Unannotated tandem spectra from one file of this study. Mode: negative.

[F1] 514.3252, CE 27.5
61.988 999
59.014 29

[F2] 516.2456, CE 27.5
61.988 999

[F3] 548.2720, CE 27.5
61.988 999
59.014 35

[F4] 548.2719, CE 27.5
61.988 999
59.014 74

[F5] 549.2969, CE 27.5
96.960 999
78.959 38
79.957 23

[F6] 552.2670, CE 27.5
61.988 999

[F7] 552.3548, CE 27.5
61.988 999

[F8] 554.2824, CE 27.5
61.988 999

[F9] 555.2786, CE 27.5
115.921 999
555.282 570
188.855 530
89.041 504
116.968 483

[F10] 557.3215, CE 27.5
61.988 999

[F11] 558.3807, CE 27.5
515.374 999
295.215 395
271.928 382
58.977 308

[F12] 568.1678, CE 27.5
61.988 999
406.160 21

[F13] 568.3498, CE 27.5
61.988 999

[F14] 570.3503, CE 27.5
61.988 999
478.196 33

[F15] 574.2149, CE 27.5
61.988 999

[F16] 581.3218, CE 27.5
61.988 999

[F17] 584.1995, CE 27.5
61.988 999

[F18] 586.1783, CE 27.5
61.988 999
68.995 44

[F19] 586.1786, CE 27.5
61.988 999

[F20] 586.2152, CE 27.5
61.988 999
69.076 21

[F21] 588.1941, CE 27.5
61.988 999

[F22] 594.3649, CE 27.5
61.988 999

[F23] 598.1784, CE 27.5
61.988 999

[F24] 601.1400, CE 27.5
96.970 999
78.959 570
601.138 47
259.022 34

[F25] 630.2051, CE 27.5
61.988 999
59.014 20

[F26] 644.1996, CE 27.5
61.988 999

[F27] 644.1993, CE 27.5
61.988 999

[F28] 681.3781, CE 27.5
681.380 999
472.571 395
450.224 365
102.973 326

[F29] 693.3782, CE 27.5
232.187 999
498.989 909
259.809 831
112.951 761

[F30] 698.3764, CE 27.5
61.988 999

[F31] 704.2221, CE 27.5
61.988 999
59.014 46
558.192 21

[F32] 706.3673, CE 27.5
61.988 999

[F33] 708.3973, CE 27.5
61.988 999

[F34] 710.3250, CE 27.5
61.988 999

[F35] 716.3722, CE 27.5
61.988 999

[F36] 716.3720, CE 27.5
61.988 999

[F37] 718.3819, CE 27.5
61.988 999
205.784 30
503.026 29
685.186 28

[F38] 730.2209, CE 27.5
61.988 999

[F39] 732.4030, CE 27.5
61.988 999

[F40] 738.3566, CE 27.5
61.988 999

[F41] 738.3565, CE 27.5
61.988 999

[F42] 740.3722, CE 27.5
61.988 999

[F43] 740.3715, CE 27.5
61.988 999

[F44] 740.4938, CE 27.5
61.988 999

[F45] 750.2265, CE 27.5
61.988 999
59.014 67
617.205 46

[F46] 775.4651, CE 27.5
96.960 999
78.959 59
79.957 33

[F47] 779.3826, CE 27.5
59.014 999
103.015 633

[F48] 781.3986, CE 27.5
59.014 999
103.015 664
102.957 34

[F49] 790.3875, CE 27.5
61.988 999

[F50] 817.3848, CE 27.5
59.014 999
141.017 469
397.134 118
277.218 71
437.128 38
359.219 36
71.014 33
697.342 28
89.024 25
235.083 25
469.068 22
419.116 21
577.085 21
457.397 20

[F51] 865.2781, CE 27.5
447.094 999
285.041 922
284.033 420
448.097 156
286.044 113
68.955 43
449.100 36
151.004 33
133.030 31
71.014 20

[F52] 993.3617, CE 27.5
489.104 999
285.041 764
284.033 505
490.108 114
286.044 52
399.239 43
256.038 30
151.004 25
133.030 24
429.083 22

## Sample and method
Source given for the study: Platycodon grandiflorus
Instrument: Q Exactive
Data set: Reference metabolome of Platycodon grandiflorus, several tissues, redundant spectra removed
